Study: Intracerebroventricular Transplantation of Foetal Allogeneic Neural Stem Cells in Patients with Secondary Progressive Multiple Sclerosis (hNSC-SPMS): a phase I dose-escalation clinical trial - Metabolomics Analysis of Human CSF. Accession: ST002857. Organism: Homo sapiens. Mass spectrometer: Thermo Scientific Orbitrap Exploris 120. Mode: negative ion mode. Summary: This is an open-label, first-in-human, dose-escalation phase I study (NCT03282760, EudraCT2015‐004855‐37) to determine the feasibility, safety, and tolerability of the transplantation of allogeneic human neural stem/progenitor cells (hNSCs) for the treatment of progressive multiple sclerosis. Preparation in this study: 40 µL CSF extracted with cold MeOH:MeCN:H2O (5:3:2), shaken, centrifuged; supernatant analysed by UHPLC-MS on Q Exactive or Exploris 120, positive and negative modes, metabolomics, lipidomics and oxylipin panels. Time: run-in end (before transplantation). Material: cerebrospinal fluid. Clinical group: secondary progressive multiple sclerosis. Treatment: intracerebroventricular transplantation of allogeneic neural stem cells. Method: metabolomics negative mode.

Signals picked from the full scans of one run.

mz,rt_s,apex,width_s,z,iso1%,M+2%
909.924,45,2.7e5,3,-,-,-
509.944,45,2.3e5,6,-,-,-
640.936,45,2.3e5,5,1,64,-
619.930,45,2.2e5,6,-,-,-
856.945,45,1.9e5,5,-,-,-
559.463,45,1.6e5,5,-,-,-
565.969,46,8.9e5,6,-,-,-
545.973,46,7.6e5,6,1,29,-
504.971,46,5.8e5,5,-,-,-
630.932,46,3.9e5,5,-,-,-
569.934,46,3.7e5,5,-,-,-
494.949,46,3.0e5,7,-,-,-
736.925,46,2.3e5,6,-,-,-
852.893,46,2.0e5,3,-,-,-
580.468,46,2.0e5,6,-,-,-
495.946,46,1.7e5,4,-,-,-
811.890,46,1.6e5,3,-,-,-
512.987,46,1.4e5,3,-,-,-
575.997,46,6.4e5,7,-,-,-
733.940,46,5.0e5,6,-,-,-
671.933,46,4.8e5,5,-,-,-
536.948,46,4.3e5,5,-,-,-
606.941,46,3.4e5,5,-,-,-
576.952,46,3.4e5,7,-,-,-
600.464,46,3.0e5,5,-,-,-
779.914,46,3.0e5,5,-,-,-
635.963,46,2.9e5,5,-,-,-
510.980,46,2.9e5,6,-,-,-
839.904,46,2.6e5,4,-,-,-
585.936,46,2.4e5,2,-,-,-
778.935,46,2.3e5,6,-,-,-
566.948,46,2.2e5,5,-,-,-
652.439,46,2.0e5,4,-,-,-
620.024,46,1.8e5,2,-,-,-
932.879,46,1.7e5,2,-,-,-
521.924,46,1.6e5,4,-,-,-
611.943,46,6.0e5,5,-,-,-
664.926,46,3.9e5,6,-,-,-
570.942,46,3.5e5,5,-,-,-
517.959,46,2.8e5,6,-,-,-
